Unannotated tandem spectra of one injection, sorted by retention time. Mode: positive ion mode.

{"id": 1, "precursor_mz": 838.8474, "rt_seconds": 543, "mz_values": [128.9488, 166.1842, 219.1440, 226.9502, 227.9704, 239.1022, 288.1583, 376.9285, 420.2176, 430.9172, 447.9190, 479.3156, 508.4624, 524.8165, 590.0721, 697.9335, 727.5134, 836.5653], "intensity_values": [230, 252, 280, 999, 252, 280, 346, 269, 313, 939, 241, 302, 236, 258, 368, 269, 285, 291]}

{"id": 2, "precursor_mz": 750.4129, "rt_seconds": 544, "mz_values": [226.9494, 387.2098, 441.3109, 471.1674, 489.1815, 521.2254, 631.4258, 632.4335, 653.3245, 693.3425, 694.3505, 695.3475, 696.3636, 709.3809, 710.3806, 711.3793, 712.3826, 713.3837], "intensity_values": [38, 54, 34, 31, 47, 37, 57, 44, 82, 190, 123, 75, 31, 999, 445, 471, 245, 37]}

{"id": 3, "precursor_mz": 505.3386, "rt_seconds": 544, "mz_values": [127.0345, 132.0795, 158.9616, 188.9416, 207.0489, 279.1139, 284.1677, 391.1837, 397.9324, 448.3393, 463.2883, 465.3068, 467.3585, 470.2675, 503.2771, 503.3530, 503.4140, 503.4444], "intensity_values": [387, 362, 362, 379, 422, 405, 422, 362, 353, 465, 370, 999, 422, 568, 362, 387, 637, 628]}

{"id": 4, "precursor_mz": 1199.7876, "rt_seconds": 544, "mz_values": [81.0255, 140.9551, 158.9641, 200.8581, 219.1748, 226.9476, 265.9650, 420.7756, 420.8492, 488.8742, 519.1581, 559.3915, 635.4755, 655.2555, 660.7952, 788.4849, 842.4802, 1199.7740], "intensity_values": [106, 99, 118, 97, 123, 157, 97, 99, 97, 121, 101, 101, 123, 101, 111, 116, 99, 999]}

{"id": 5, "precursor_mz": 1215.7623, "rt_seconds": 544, "mz_values": [218.0428, 226.9504, 263.8849, 266.9654, 395.9417, 396.8452, 430.8794, 445.8688, 467.9396, 499.8848, 570.8560, 726.8299, 742.7839, 744.3470, 767.9081, 907.6536, 909.0033, 1215.7466], "intensity_values": [108, 202, 105, 116, 147, 110, 113, 108, 108, 105, 105, 118, 105, 105, 110, 105, 105, 999]}

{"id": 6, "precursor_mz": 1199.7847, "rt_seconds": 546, "mz_values": [128.9642, 158.9615, 219.1816, 226.9529, 260.0254, 260.8895, 265.9580, 281.9349, 475.3134, 537.4022, 567.2518, 586.2181, 619.2975, 664.7095, 685.4204, 855.8719, 1197.7798, 1199.7705], "intensity_values": [91, 101, 91, 253, 97, 95, 114, 95, 120, 91, 101, 97, 103, 91, 112, 97, 194, 999]}

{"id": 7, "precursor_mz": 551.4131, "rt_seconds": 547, "mz_values": [129.9903, 136.0038, 222.1265, 254.2329, 275.1246, 298.3462, 313.1846, 319.9412, 329.2249, 346.3250, 369.2112, 369.6595, 376.1898, 425.2911, 493.4353, 511.3831, 548.4627, 551.4115], "intensity_values": [326, 292, 292, 326, 353, 550, 414, 326, 333, 306, 299, 319, 353, 394, 401, 469, 401, 999]}

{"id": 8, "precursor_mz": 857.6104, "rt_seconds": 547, "mz_values": [84.0762, 122.0920, 158.9626, 177.9892, 226.9415, 243.9424, 323.9303, 326.2522, 516.3547, 592.4082, 727.5093, 754.4544, 755.5004, 756.5079, 757.5206, 794.2578, 813.5828, 857.6099], "intensity_values": [275, 263, 339, 263, 409, 327, 275, 251, 327, 321, 345, 251, 999, 876, 368, 280, 368, 356]}

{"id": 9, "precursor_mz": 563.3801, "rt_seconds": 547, "mz_values": [158.9650, 202.1578, 226.9457, 252.8732, 280.8924, 282.1113, 289.1247, 301.9762, 310.2992, 489.2572, 521.3834, 523.3930, 525.4086, 545.3533, 558.3140, 560.3806, 561.4230, 563.3749], "intensity_values": [337, 290, 412, 256, 232, 238, 250, 244, 267, 221, 343, 302, 256, 244, 296, 308, 546, 999]}

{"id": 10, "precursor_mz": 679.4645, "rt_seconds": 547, "mz_values": [129.9857, 158.9616, 246.1859, 381.1319, 439.1979, 493.2762, 495.2574, 525.8553, 551.3246, 554.3798, 607.3952, 608.3970, 642.4437, 661.4401, 663.4175, 663.4547, 677.4540, 679.4582], "intensity_values": [187, 212, 205, 201, 263, 256, 227, 201, 220, 201, 296, 227, 183, 190, 271, 333, 322, 999]}

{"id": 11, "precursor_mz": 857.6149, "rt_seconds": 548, "mz_values": [158.9668, 195.1112, 226.9399, 232.1174, 299.1910, 329.2425, 404.2340, 427.2713, 430.9160, 438.8271, 498.8968, 749.8632, 755.5001, 756.5031, 757.5058, 759.6011, 815.0506, 854.5530], "intensity_values": [224, 180, 280, 184, 192, 184, 180, 200, 172, 220, 180, 180, 999, 532, 340, 200, 200, 232]}

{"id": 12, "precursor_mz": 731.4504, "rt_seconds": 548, "mz_values": [122.0963, 184.8869, 226.9548, 265.9189, 300.8665, 325.8384, 421.9436, 619.3190, 620.3196, 621.3221, 644.3614, 675.3792, 676.3736, 687.4296, 687.6470, 688.4688, 728.4395, 728.4991], "intensity_values": [475, 921, 495, 398, 407, 407, 407, 999, 475, 630, 407, 718, 611, 446, 417, 514, 407, 562]}

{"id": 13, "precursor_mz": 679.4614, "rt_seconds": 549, "mz_values": [134.0931, 175.0352, 209.1591, 217.0034, 236.9854, 239.2428, 293.2816, 310.8144, 341.9270, 384.1461, 495.2623, 496.2517, 538.4073, 551.3120, 607.3893, 676.1605, 677.4509, 679.4587], "intensity_values": [343, 432, 328, 425, 365, 350, 373, 365, 403, 559, 418, 425, 365, 350, 455, 365, 522, 999]}

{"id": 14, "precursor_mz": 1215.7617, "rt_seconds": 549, "mz_values": [158.9648, 197.1178, 226.9541, 265.9529, 310.8913, 342.8658, 411.8687, 414.1581, 449.1393, 508.1324, 657.7172, 674.7631, 785.6744, 901.1211, 935.1102, 936.5289, 1104.0526, 1215.7437], "intensity_values": [44, 46, 75, 37, 44, 39, 36, 44, 42, 36, 39, 47, 48, 36, 41, 36, 36, 999]}

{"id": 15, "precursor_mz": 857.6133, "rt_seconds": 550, "mz_values": [158.9622, 226.9636, 242.9078, 268.8282, 362.9275, 397.7489, 500.8053, 542.1032, 593.6961, 606.7646, 639.5900, 676.6722, 755.5012, 756.5111, 757.5103, 853.5837, 854.5841, 857.6147], "intensity_values": [250, 265, 229, 255, 377, 280, 209, 224, 235, 275, 219, 219, 999, 866, 260, 229, 224, 301]}

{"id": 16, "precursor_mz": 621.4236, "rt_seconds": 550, "mz_values": [137.1153, 162.9865, 216.9211, 217.0706, 240.9574, 288.1299, 300.2520, 368.3624, 390.1481, 409.1224, 412.1417, 474.2891, 514.0946, 528.3629, 553.3948, 585.7017, 619.3708, 619.4105], "intensity_values": [631, 649, 701, 666, 982, 649, 841, 772, 719, 789, 999, 824, 701, 964, 666, 964, 754, 701]}

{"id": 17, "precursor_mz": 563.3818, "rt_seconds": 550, "mz_values": [192.9567, 197.0173, 213.1676, 226.9512, 234.1959, 345.0844, 398.8293, 519.4427, 521.3679, 521.3997, 521.6179, 525.4708, 549.4127, 560.3651, 561.3610, 561.3937, 561.5153, 563.3797], "intensity_values": [317, 194, 188, 370, 241, 329, 235, 217, 212, 235, 200, 235, 259, 247, 388, 217, 206, 999]}

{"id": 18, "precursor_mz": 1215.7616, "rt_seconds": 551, "mz_values": [129.9900, 158.9632, 226.9429, 231.0420, 242.9331, 244.8413, 366.7714, 380.2070, 445.2085, 498.2921, 551.4373, 573.7501, 762.6595, 841.8839, 947.4644, 1200.7970, 1213.7316, 1215.7467], "intensity_values": [44, 82, 100, 54, 47, 50, 53, 45, 55, 50, 50, 51, 48, 58, 52, 52, 54, 999]}

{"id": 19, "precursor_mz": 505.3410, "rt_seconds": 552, "mz_values": [156.0140, 190.1827, 222.1321, 235.9905, 246.1823, 332.0219, 337.7587, 346.7764, 365.8876, 403.2220, 424.1787, 463.3089, 463.8446, 483.9306, 502.3658, 502.4149, 503.2904, 503.3251], "intensity_values": [765, 734, 624, 890, 609, 671, 562, 734, 734, 671, 999, 624, 624, 921, 593, 718, 609, 718]}

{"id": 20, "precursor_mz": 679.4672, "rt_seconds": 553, "mz_values": [101.0554, 122.0897, 158.9614, 226.9554, 266.9001, 297.2798, 337.0897, 439.2150, 477.7985, 479.8368, 496.2639, 509.2237, 551.3278, 607.3537, 614.3440, 633.4041, 677.4539, 679.4600], "intensity_values": [289, 305, 281, 339, 297, 371, 322, 355, 272, 305, 305, 314, 305, 297, 429, 339, 595, 999]}

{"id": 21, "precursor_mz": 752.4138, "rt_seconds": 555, "mz_values": [205.1714, 253.0511, 331.1465, 401.8447, 447.1303, 449.1274, 460.1274, 487.1707, 521.2132, 562.3042, 584.9178, 693.3510, 694.3546, 695.3646, 709.3787, 710.3756, 711.3792, 712.3804], "intensity_values": [225, 201, 174, 170, 163, 325, 194, 166, 170, 182, 197, 213, 213, 240, 999, 469, 643, 457]}

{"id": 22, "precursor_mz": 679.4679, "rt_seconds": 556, "mz_values": [178.8824, 214.9093, 220.1846, 220.9384, 283.9159, 310.8989, 431.7762, 438.7065, 481.7400, 497.8574, 590.8634, 592.1656, 602.6102, 660.3907, 677.3571, 677.4088, 677.7819, 679.4678], "intensity_values": [229, 296, 355, 355, 318, 296, 326, 348, 266, 252, 326, 340, 252, 274, 370, 363, 340, 999]}

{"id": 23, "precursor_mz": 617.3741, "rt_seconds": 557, "mz_values": [133.9709, 214.9135, 219.1713, 274.9327, 291.1992, 317.1344, 325.7450, 328.2645, 339.0916, 350.1315, 372.8727, 387.1741, 474.8575, 498.9900, 528.3724, 536.4600, 561.7516, 564.2689], "intensity_values": [587, 562, 999, 549, 799, 562, 549, 637, 674, 624, 549, 537, 612, 674, 587, 575, 599, 549]}

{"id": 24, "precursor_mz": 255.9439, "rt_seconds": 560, "mz_values": [94.9537, 114.9164, 117.0126, 127.8836, 140.9155, 140.9430, 149.9069, 151.9216, 155.9120, 156.0811, 158.9247, 172.1060, 179.1005, 185.1250, 186.0822, 200.8662, 217.8631, 250.8669], "intensity_values": [401, 421, 470, 460, 460, 441, 441, 460, 578, 509, 999, 421, 480, 509, 441, 509, 460, 460]}

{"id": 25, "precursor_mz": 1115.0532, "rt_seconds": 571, "mz_values": [85.8944, 107.9666, 144.8976, 149.8119, 178.9407, 194.0342, 196.0310, 197.0282, 204.0381, 707.7557, 715.9390, 741.5029, 882.1329, 938.5953, 953.2934, 985.0363, 1002.9582, 1023.5618], "intensity_values": [181, 161, 176, 316, 191, 999, 341, 246, 166, 115, 191, 125, 115, 100, 135, 246, 246, 120]}

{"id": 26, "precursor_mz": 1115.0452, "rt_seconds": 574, "mz_values": [191.1034, 192.0207, 193.1200, 193.9452, 194.0332, 196.0286, 197.0370, 204.0239, 205.0544, 396.1630, 566.8059, 784.4815, 820.0642, 864.9850, 926.9848, 963.2999, 989.4393, 1023.5940], "intensity_values": [182, 172, 177, 250, 999, 515, 343, 151, 187, 187, 260, 172, 182, 172, 270, 187, 172, 281]}

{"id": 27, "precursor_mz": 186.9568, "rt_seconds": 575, "mz_values": [96.9405, 100.9295, 101.9498, 105.9658, 116.9439, 116.9740, 118.9433, 118.9737, 119.9396, 126.9648, 132.9019, 141.9563, 143.0588, 145.9227, 160.1154, 164.0507, 169.9483, 174.9879], "intensity_values": [422, 699, 511, 433, 477, 555, 999, 488, 655, 466, 433, 488, 544, 488, 522, 500, 433, 389]}

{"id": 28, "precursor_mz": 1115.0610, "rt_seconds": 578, "mz_values": [78.0663, 107.9647, 161.9821, 194.0339, 195.0375, 196.0329, 202.0078, 206.0277, 286.1607, 410.9288, 678.6010, 692.6097, 790.5876, 824.7001, 890.8754, 892.7596, 895.0328, 1112.9082], "intensity_values": [185, 264, 253, 999, 241, 455, 168, 174, 168, 157, 253, 303, 230, 208, 157, 241, 247, 191]}

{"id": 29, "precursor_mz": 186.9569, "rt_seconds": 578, "mz_values": [70.9085, 97.9667, 98.9608, 100.9375, 100.9595, 114.9550, 115.9838, 118.9694, 122.9556, 128.9371, 130.9473, 138.9583, 143.9220, 143.9721, 145.0896, 155.0734, 170.0756, 171.0738], "intensity_values": [289, 999, 479, 256, 454, 355, 380, 330, 281, 297, 330, 264, 347, 322, 322, 429, 305, 281]}

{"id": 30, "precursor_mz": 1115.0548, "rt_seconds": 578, "mz_values": [176.0269, 192.0171, 194.0327, 195.0371, 195.8878, 196.0310, 197.0232, 202.0191, 203.9303, 204.8637, 206.2077, 212.0217, 627.8965, 741.7045, 748.8172, 808.6089, 972.7325, 1004.6371], "intensity_values": [242, 441, 999, 144, 139, 483, 181, 311, 144, 116, 228, 246, 214, 144, 139, 186, 116, 144]}

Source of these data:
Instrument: maXis
This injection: extract: methanol; run type: standard; dose: 10 µM
Title: NIH Pharmacologically Active Library
Repository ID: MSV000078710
